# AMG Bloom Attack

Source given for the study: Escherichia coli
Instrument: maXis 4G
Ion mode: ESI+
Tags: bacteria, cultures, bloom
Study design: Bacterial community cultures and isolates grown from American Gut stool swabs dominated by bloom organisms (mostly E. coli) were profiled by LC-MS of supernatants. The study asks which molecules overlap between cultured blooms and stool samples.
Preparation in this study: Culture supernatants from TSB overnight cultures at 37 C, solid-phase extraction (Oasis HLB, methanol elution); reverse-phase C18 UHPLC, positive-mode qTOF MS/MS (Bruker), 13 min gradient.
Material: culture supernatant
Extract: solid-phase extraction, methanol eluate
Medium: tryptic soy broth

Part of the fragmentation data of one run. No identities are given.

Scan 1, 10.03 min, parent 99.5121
74.9347 6
87.0016 10
88.0055 6
92.9465 7
97.0088 100
98.0084 10

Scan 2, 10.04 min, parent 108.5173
79.0410 2
86.0086 10
87.0048 100
88.0046 37
90.9471 3
91.9439 3
93.9557 3
95.0104 16
96.0089 100
97.0081 53
98.0106 7
99.9465 2
104.0156 8
105.0137 16
106.0135 25
107.0136 7

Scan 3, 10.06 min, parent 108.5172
77.0008 2
77.9988 3
79.9351 1
82.0146 2
86.0072 7
87.0040 53
87.0487 2
87.1116 1
94.9947 2
95.0123 13
96.0093 100
97.0117 5
99.0158 3
100.9422 1
104.0190 2
105.0142 17
106.0134 9
107.0153 5

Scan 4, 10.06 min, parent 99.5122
74.9364 2
84.9478 3
87.0049 41
87.0899 3
88.0040 41
89.0024 2
89.0568 4
90.9461 5
92.9396 4
96.0080 48
97.0100 100
98.0098 10

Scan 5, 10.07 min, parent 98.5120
77.9980 2
78.9969 2
86.0153 4
87.0045 54
87.0444 2
88.0046 7
88.9529 2
88.9947 2
89.0938 1
89.9406 1
90.9460 8
95.0071 4
96.0092 100
97.0105 13

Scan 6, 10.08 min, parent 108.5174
77.0022 2
77.9987 2
79.9442 1
82.9939 2
86.0076 7
87.0035 100
88.0054 2
90.9472 3
95.0113 17
96.0092 73
96.1127 2
97.0099 7
97.0306 2
98.0153 2
98.9351 1
104.0178 3
104.9445 2
105.0150 16
106.0157 2
107.0079 2

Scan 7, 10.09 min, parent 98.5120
78.0008 4
86.0059 2
87.0049 73
87.0415 1
87.0829 2
88.0082 4
95.0113 4
96.0099 100
97.0078 6

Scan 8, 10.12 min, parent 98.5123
77.0009 1
77.9980 6
86.0059 7
87.0044 85
87.0624 2
88.0039 1
88.0236 2
90.9260 1
90.9471 3
95.0123 4
95.9848 1
96.0094 100
97.0078 7

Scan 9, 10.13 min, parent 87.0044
86.0074 53
86.9264 29
86.9647 26
87.0063 100

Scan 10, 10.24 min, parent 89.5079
75.0001 1
77.0012 1
77.9978 5
86.0067 5
87.0043 100
87.0650 1
88.0038 1

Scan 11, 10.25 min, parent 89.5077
78.0005 5
82.9962 1
86.0058 11
87.0043 100
87.0575 1

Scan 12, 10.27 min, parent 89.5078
77.9990 7
86.0081 3
87.0047 100

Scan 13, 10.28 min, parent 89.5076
77.9996 7
86.0070 3
87.0047 100

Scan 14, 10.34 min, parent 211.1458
80.0513 3
86.0960 12
88.9508 2
98.0593 6
100.0289 1
114.0902 3
114.9436 3
123.0996 1
125.9836 3
138.1339 3
143.9868 2
149.9444 4
154.0769 7
155.0313 2
162.0044 4
167.9515 4
168.0900 2
170.9180 3
177.9806 3
180.8807 2
183.1463 10
188.8888 3
188.9232 3
191.9653 4
194.1253 2
195.1212 3
201.0119 2
204.9442 5
211.1469 100

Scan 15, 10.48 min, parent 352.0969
125.0693 10
127.8626 12
128.9685 10
137.0723 15
139.0150 30
147.9705 10
170.9956 12
180.9751 8
185.0028 13
190.0400 10
190.8673 10
209.1326 9
213.0334 10
231.0183 13
242.9851 11
258.8647 9
281.0725 11
282.0709 9
284.0747 11
284.8788 10
287.0340 15
290.8853 10
299.0714 49
309.3693 9
310.8803 13
312.9741 17
315.8689 12
327.0883 9
327.3588 12
328.0811 9
329.0830 100
331.8326 9
332.8520 12
334.9130 13
344.0239 11
349.8390 9

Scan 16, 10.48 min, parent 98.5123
77.9991 7
82.9954 8
87.0042 100
95.0105 18
96.0083 87

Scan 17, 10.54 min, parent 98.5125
86.0083 8
87.0053 95
90.9490 15
96.0095 100

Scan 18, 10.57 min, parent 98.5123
77.9998 15
87.0046 100
88.0033 10
89.9337 6
95.0135 9
95.9265 4
96.0097 89
96.9819 7

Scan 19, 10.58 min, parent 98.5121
86.0054 9
87.0042 80
90.9480 4
95.0131 8
96.0099 100

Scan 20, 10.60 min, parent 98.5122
81.0308 11
87.0059 7
87.9815 9
96.0096 100

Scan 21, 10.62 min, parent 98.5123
87.0037 100
87.0892 5
90.9437 6
91.9251 9
96.0086 72
96.1216 4
97.0111 11

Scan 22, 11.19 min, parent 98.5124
86.0077 8
87.0054 100
90.9503 3
94.9974 7
96.0090 24
97.0124 6

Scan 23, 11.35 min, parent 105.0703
79.0549 12
84.9576 5
103.0565 10
105.0712 100

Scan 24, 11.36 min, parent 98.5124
87.0041 100
88.0045 13
90.9518 7
96.0072 42

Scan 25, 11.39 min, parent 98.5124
86.9764 16
87.0049 100
95.0028 8
95.9595 6
96.0107 46
97.0098 12

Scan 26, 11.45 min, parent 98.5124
86.5073 8
87.0039 100
87.5055 8
93.9652 9
95.5148 9
96.0105 60
98.5120 22

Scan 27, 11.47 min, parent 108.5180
86.0057 16
87.0044 68
95.0125 9
96.0103 100
97.0079 9
97.0665 7
98.0175 10
99.0074 12
99.9468 5

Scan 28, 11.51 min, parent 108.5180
87.0036 72
88.0022 11
95.0114 13
96.0098 100
96.9347 5
98.0127 13
98.0305 5
98.0554 4
105.0123 5
106.0124 11

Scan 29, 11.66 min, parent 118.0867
76.9341 16
94.9324 4
118.0880 100

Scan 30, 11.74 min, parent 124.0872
83.0590 6
124.0859 100
